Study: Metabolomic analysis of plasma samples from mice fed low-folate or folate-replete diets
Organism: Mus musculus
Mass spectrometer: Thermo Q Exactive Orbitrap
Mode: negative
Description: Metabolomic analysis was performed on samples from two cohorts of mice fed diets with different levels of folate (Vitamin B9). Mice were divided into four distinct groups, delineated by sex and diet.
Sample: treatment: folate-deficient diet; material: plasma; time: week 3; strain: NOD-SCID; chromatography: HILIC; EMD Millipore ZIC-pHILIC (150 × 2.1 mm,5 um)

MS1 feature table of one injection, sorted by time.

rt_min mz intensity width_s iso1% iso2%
6.38 580.181 1.2e5 13 - -
6.38 150.018 1.2e5 20 - -
6.38 403.045 1.2e5 15 - -
6.38 374.116 1.2e5 26 - -
6.38 162.078 9.6e4 15 - -
6.38 322.115 6.7e4 14 - -
6.38 308.015 6.2e4 16 - -
6.38 182.050 4.9e4 19 - -
6.38 405.975 4.7e4 13 - -
6.38 92.022 3.9e4 151 - -
6.38 411.128 3.8e4 19 - -
6.40 339.124 1.3e5 16 - -
6.40 129.033 9.8e4 16 - -
6.40 253.020 9.5e4 16 - -
6.40 153.054 9.2e4 14 - -
6.40 176.057 7.8e4 15 - -
6.40 361.968 7.1e4 22 - -
6.40 121.041 5.9e4 13 - -
6.40 261.150 5.7e4 64 - -
6.40 456.027 5.6e4 15 - -
6.40 481.022 5.4e4 13 - -
6.40 380.130 5.4e4 22 - -
6.40 302.052 5.1e4 20 - -
6.40 565.197 4.4e4 14 - -
6.40 277.145 4.2e4 45 - -
6.40 378.964 4.2e4 8 - -
6.40 212.003 4.2e4 28 - -
6.40 311.114 4.0e4 20 - -
6.42 142.067 4.7e5 15 - -
6.42 159.093 2.1e5 15 - -
6.42 279.060 1.2e5 15 - -
6.42 156.054 1.2e5 16 - -
6.42 100.041 8.6e4 18 - -
6.42 186.056 8.4e4 16 - -
6.42 671.203 8.3e4 13 44 -
6.42 446.133 8.1e4 13 - -
6.42 130.066 7.9e4 19 - -
6.42 142.999 7.1e4 18 - -
6.42 370.082 6.2e4 14 - -
6.42 257.079 6.1e4 12 - -
6.42 146.062 6.0e4 14 - -
6.42 633.235 5.8e4 13 - -
6.42 141.092 5.5e4 113 - -
6.42 219.049 5.5e4 9 - -
6.42 137.025 5.3e4 25 - -
6.42 173.082 5.2e4 20 - -
6.42 167.108 5.2e4 37 - -
6.42 235.073 5.2e4 20 - -
6.42 408.975 4.8e4 15 - -
6.42 324.074 4.6e4 14 - -
6.42 822.197 4.1e4 9 - -
6.44 885.557 3.7e5 36 46 24
6.44 655.229 3.0e5 15 35 -
6.44 204.081 2.5e5 16 - -
6.44 640.246 2.3e5 16 38 -
6.44 330.997 1.7e5 16 - -
6.44 226.068 1.4e5 27 - -
6.44 190.055 1.2e5 18 - -
6.44 818.257 9.5e4 10 - -
6.44 385.035 8.3e4 16 - -
6.44 866.321 6.1e4 14 60 -
6.44 596.123 6.1e4 16 - -
6.44 128.074 5.6e4 13 - -
6.44 144.046 5.2e4 22 - -
6.44 465.305 4.7e4 48 - -
6.44 170.083 4.6e4 145 - -
6.44 380.906 4.3e4 41 - -
6.44 327.998 4.0e4 14 - -
6.44 806.256 4.0e4 9 - -
6.46 140.987 2.2e5 13 - -
6.46 881.304 8.1e4 14 53 -
6.46 320.063 7.5e4 14 - -
6.46 265.094 6.2e4 18 - -
6.46 128.029 5.1e4 16 - -
6.46 203.099 5.1e4 15 - -
6.46 224.093 4.2e4 78 - -
6.46 330.001 4.1e4 9 - -
6.48 445.130 2.7e5 15 - -
6.48 205.090 2.3e5 9 - -
6.48 437.016 2.2e5 16 22 -
6.48 335.903 7.3e4 23 - -
6.48 157.077 5.1e4 35 - -
6.48 338.897 4.2e4 20 - -
6.48 135.945 4.0e4 74 - -
6.50 455.026 2.3e5 18 - -
6.50 241.039 2.0e5 31 11 -
6.50 265.148 8.8e4 95 - -
6.50 234.922 6.8e4 25 - -
6.50 431.162 6.6e4 16 - -
6.50 226.039 5.2e4 11 - -
6.50 819.260 4.7e4 10 - -
6.52 243.018 5.0e5 14 7 5
6.52 316.111 2.1e5 18 - -
6.52 451.137 1.5e5 22 33 -
6.52 203.009 4.3e4 15 - -
6.52 467.111 4.2e4 23 - -
6.54 253.050 1.5e5 15 - -
6.54 484.994 6.1e4 27 - -
6.54 201.114 6.1e4 26 - -
6.54 440.873 5.2e4 30 - -
6.54 484.062 4.3e4 14 - -
6.54 562.972 4.3e4 25 - -
6.56 396.866 5.1e4 28 - -
6.56 175.062 4.2e4 31 - -
6.56 473.119 4.1e4 23 - -
6.58 265.057 2.2e5 16 14 -
6.58 495.120 1.6e5 24 24 -
6.58 182.013 1.5e5 14 - -
6.58 328.024 1.5e5 16 - -
6.58 348.088 1.4e5 22 16 -
6.58 392.127 1.1e5 34 - -
6.58 311.101 8.3e4 18 - -
6.60 322.010 3.1e5 32 - -
6.60 292.892 1.1e5 23 - -
6.60 233.925 8.3e4 26 - -
6.61 229.156 8.8e4 20 - -
6.61 331.030 6.1e4 20 - -
6.61 160.062 5.5e4 19 - -
6.61 281.032 5.3e4 35 - -
6.61 121.051 4.0e4 13 - -
6.63 125.900 1.5e5 29 - -
6.63 411.091 6.7e4 28 - -
6.63 310.903 6.3e4 27 - -
6.63 414.109 5.7e4 17 - -
6.63 361.039 4.8e4 11 - -
6.63 208.935 4.8e4 32 - -
6.63 159.030 4.2e4 20 - -
6.65 173.958 1.3e5 17 - -
6.65 298.914 6.2e4 14 - -
6.65 142.051 5.9e4 21 - -
6.65 439.015 4.5e4 25 - -
6.65 317.996 4.4e4 11 - -
6.65 467.142 4.2e4 11 - -
6.67 220.937 5.1e4 16 - -
6.67 301.141 4.8e4 26 - -
6.67 150.068 3.9e4 19 - -
6.69 144.031 3.3e5 13 8 -
6.69 137.036 3.2e5 4 - -
6.69 126.020 2.1e5 14 - -
6.69 194.058 8.0e4 12 - -
6.69 424.174 4.8e4 12 - -
6.69 169.062 4.1e4 17 - -
6.71 242.079 3.7e5 14 10 -
6.71 79.957 1.0e5 14 - -
6.71 180.053 9.3e4 13 - -
6.71 185.057 5.0e4 22 - -
6.71 264.061 4.7e4 12 - -
6.71 82.030 4.3e4 43 - -
6.73 249.008 3.6e5 15 8 -
6.73 203.835 2.6e5 106 - -
6.73 186.017 5.4e4 22 - -
6.75 367.152 1.9e5 13 17 -
6.75 301.006 1.6e5 20 - -
6.75 141.067 1.2e5 14 - -
6.75 187.025 9.3e4 24 - -
6.75 312.113 7.4e4 13 - -
6.75 411.116 5.7e4 13 - -
6.75 192.034 4.9e4 12 - -
6.75 163.052 4.5e4 15 - -
6.75 222.099 4.1e4 16 - -
6.77 163.054 2.0e5 7 - -
6.77 376.935 1.8e5 20 - -
6.77 300.987 1.4e5 18 - -
6.77 298.957 1.2e5 20 - -
6.77 127.051 8.4e4 20 - -
6.77 318.997 8.3e4 18 - -
6.77 325.103 5.1e4 21 - -
6.77 389.134 5.0e4 13 - -
6.77 454.912 4.2e4 7 - -
6.77 135.971 3.9e4 75 - -
6.77 97.030 3.9e4 35 - -
6.79 124.987 2.3e5 7 - -
6.79 308.078 1.2e5 14 - -
6.79 116.036 1.1e5 13 - -
6.79 134.028 8.1e4 12 - -
6.79 199.098 6.5e4 97 - -
6.79 229.033 6.4e4 18 - -
6.79 445.015 4.8e4 12 - -
6.79 163.073 4.4e4 16 - -
6.79 299.990 4.3e4 19 - -
6.81 367.038 3.5e5 13 11 -
6.81 124.987 2.6e5 8 - -
6.81 124.995 1.6e5 9 15 -
6.81 334.120 1.3e5 11 - -
6.81 163.067 1.2e5 16 - -
6.81 124.954 1.0e5 9 - -
6.81 71.014 7.8e4 12 - -
6.81 163.006 7.4e4 9 - -
6.81 124.986 7.3e4 9 - -
6.81 294.766 6.9e4 44 - -
6.81 413.094 5.0e4 11 - -
6.81 159.078 4.3e4 22 - -
6.81 778.235 4.3e4 11 - -
6.81 422.990 4.2e4 13 - -
6.81 106.981 4.0e4 9 - -
6.83 345.013 3.9e5 18 12 -
6.83 113.025 3.8e5 15 - -
6.83 225.036 2.4e5 16 - -
6.83 267.035 2.4e5 18 - -
6.83 131.035 1.8e5 14 - -
